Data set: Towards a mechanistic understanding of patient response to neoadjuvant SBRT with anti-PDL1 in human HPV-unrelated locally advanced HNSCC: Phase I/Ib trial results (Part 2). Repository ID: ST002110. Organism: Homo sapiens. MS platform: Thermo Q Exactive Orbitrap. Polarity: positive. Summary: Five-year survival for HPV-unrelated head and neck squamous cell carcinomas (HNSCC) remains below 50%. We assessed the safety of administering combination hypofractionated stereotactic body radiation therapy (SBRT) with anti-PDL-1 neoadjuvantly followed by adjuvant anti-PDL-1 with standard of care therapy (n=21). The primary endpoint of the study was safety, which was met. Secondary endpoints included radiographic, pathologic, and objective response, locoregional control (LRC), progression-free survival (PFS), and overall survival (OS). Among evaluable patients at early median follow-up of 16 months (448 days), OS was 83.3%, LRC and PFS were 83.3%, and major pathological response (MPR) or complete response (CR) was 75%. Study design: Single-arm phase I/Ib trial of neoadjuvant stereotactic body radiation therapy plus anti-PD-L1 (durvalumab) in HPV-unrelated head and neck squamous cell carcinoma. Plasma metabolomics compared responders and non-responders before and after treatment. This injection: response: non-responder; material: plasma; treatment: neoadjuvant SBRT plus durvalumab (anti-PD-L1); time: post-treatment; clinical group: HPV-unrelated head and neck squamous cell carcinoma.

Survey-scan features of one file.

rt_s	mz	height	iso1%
9	131.534	7.6e5	-
33	140.986	2.3e6	-
34	190.979	1.6e6	-
34	149.953	9.2e5	-
34	192.976	8.2e5	-
34	194.975	6.1e5	-
34	151.950	5.1e5	-
35	266.016	4.9e5	-
35	166.064	4.0e5	-
35	114.558	7.0e5	-
35	353.946	4.9e5	32
35	328.897	4.2e5	-
35	125.986	6.9e7	3
35	97.991	1.5e7	2
35	139.018	1.3e7	4
35	239.966	7.9e6	12
35	84.960	6.8e6	-
35	100.024	4.3e6	2
35	102.970	3.5e6	-
35	124.041	3.1e6	5
35	116.002	2.7e6	-
35	369.924	1.8e6	20
35	385.901	1.8e6	8
35	120.981	1.6e6	-
35	129.020	1.4e6	7
35	344.875	7.4e5	-
35	274.914	6.9e5	-
35	198.939	6.8e5	-
35	118.035	6.7e5	-
35	458.855	6.6e5	16
35	91.542	6.4e5	-
35	234.961	6.2e5	-
35	101.025	6.1e5	-
35	315.941	6.0e5	-
35	146.030	5.9e5	-
35	147.990	5.6e5	-
35	156.984	5.1e5	-
35	95.545	5.1e5	-
35	410.950	4.5e5	-
35	474.832	4.4e5	-
35	499.882	4.3e5	-
35	74.033	4.3e5	-
35	426.928	4.3e5	-
35	140.002	3.9e5	-
35	362.885	3.8e5	-
35	375.873	3.6e5	-
35	104.523	3.6e5	-
35	97.534	3.6e5	-
35	72.009	3.6e5	-
36	102.034	9.9e7	0
36	90.526	9.3e7	0
36	167.013	8.2e7	5
36	81.520	4.6e7	-
36	151.035	4.3e7	3
36	82.537	3.4e7	1
36	143.997	2.5e7	3
36	123.040	2.5e7	4
36	70.013	1.6e7	-
36	255.944	1.4e7	5
36	99.531	1.1e7	-
36	128.019	1.0e7	3
36	111.039	1.0e7	-
36	102.535	8.1e6	-
36	280.993	6.5e6	14
36	110.009	6.2e6	3
36	208.039	5.8e6	7
36	296.970	5.6e6	8
36	83.536	4.9e6	-
36	152.036	4.6e6	10
36	94.545	4.2e6	-
36	232.928	3.5e6	3
36	257.977	3.4e6	14
36	164.067	3.2e6	3
36	82.022	2.9e6	-
36	214.917	2.9e6	3
36	82.014	2.6e6	4
36	94.547	2.5e6	-
36	192.062	2.4e6	10
36	141.051	2.4e6	14
36	265.015	2.2e6	-
36	273.954	2.0e6	5
36	185.023	2.0e6	-
36	88.023	1.9e6	-
36	216.950	1.6e6	10
36	171.005	1.5e6	-
36	241.999	1.5e6	25
36	129.979	1.3e6	-
36	102.532	1.2e6	-
36	169.046	1.1e6	-
36	141.006	9.0e5	-
36	83.517	8.9e5	-
36	74.531	8.8e5	-
36	74.032	8.7e5	-
36	250.938	8.6e5	-
36	162.007	8.3e5	-
36	286.941	7.0e5	-
36	245.915	6.5e5	-
36	270.964	6.5e5	-
36	100.033	6.5e5	-
36	91.524	6.1e5	-
36	267.012	6.1e5	18
36	82.019	6.1e5	-
36	259.937	5.9e5	-
36	181.028	5.7e5	-
36	168.010	5.2e5	-
36	213.018	4.7e5	-
36	346.908	4.6e5	-
36	147.516	4.6e5	-
36	182.033	4.3e5	-
36	165.051	4.3e5	-
36	180.044	4.3e5	-
36	186.044	4.0e5	-
36	300.963	3.8e5	-
36	143.004	3.7e5	-
36	109.042	3.6e5	-
36	94.045	4.2e7	-
36	79.018	1.5e7	-
36	73.532	7.5e6	-
36	95.044	6.3e6	-
36	91.027	6.0e6	-
36	83.037	4.0e6	-
36	83.039	2.1e6	-
36	71.029	7.4e5	-
36	74.032	7.2e5	-
36	70.514	5.2e5	-
36	231.065	3.9e5	-
36	147.113	6.5e6	5
36	130.086	2.2e6	6
36	156.077	2.0e6	-
36	133.097	1.2e6	-
36	334.914	9.9e5	19
36	91.024	9.8e5	-
36	323.931	8.4e5	-
36	266.927	7.4e5	-
36	307.954	7.2e5	-
36	79.520	6.6e5	-
36	116.070	5.7e5	-
36	412.862	4.9e5	-
36	480.849	4.7e5	-
36	396.885	4.3e5	-
36	140.068	4.0e5	-
37	152.947	2.5e6	-
37	282.904	2.0e6	-
37	193.974	1.9e6	-
37	350.892	1.8e6	-
37	418.879	1.3e6	-
37	272.944	1.2e6	-
37	185.115	1.1e6	-
37	204.957	1.0e6	-
37	486.866	8.6e5	-
37	402.902	6.7e5	-
37	366.866	6.6e5	-
37	170.958	6.4e5	-
37	434.853	5.8e5	-
37	103.032	5.5e5	-
37	470.889	4.9e5	-
37	548.837	3.9e5	-
37	122.547	1.3e7	-
37	220.934	6.5e6	3
37	288.921	6.1e6	4
37	356.909	2.1e6	-
37	492.883	1.1e6	-
37	111.541	7.5e5	-
37	236.908	7.4e5	-
37	554.853	5.4e5	-
37	340.931	4.8e5	-
37	502.840	4.7e5	-
37	622.840	3.8e5	-
37	408.919	3.8e5	-
37	570.827	3.8e5	-
37	638.815	3.7e5	-
37	706.802	3.5e5	-
37	304.895	4.2e6	4
37	424.896	1.8e6	-
37	372.883	1.6e6	-
37	440.870	1.6e6	-
37	320.869	1.3e6	-
37	508.857	1.1e6	-
37	576.845	7.9e5	-
37	560.870	7.5e5	-
37	456.844	7.3e5	-
37	644.832	7.0e5	-
37	388.857	6.6e5	-
37	524.831	6.5e5	-
37	712.819	5.7e5	-
37	628.858	5.4e5	-
37	660.806	5.1e5	-
37	592.819	4.5e5	-
37	728.793	4.5e5	-
37	780.807	3.9e5	-
38	169.095	5.1e5	-
38	226.951	3.3e7	3
38	90.977	2.7e7	1
38	158.964	1.1e7	2
38	378.900	8.2e6	6
38	446.887	6.7e6	7
38	362.926	4.8e6	6
38	514.874	3.8e6	9
38	430.913	3.5e6	8
38	530.848	3.5e6	8
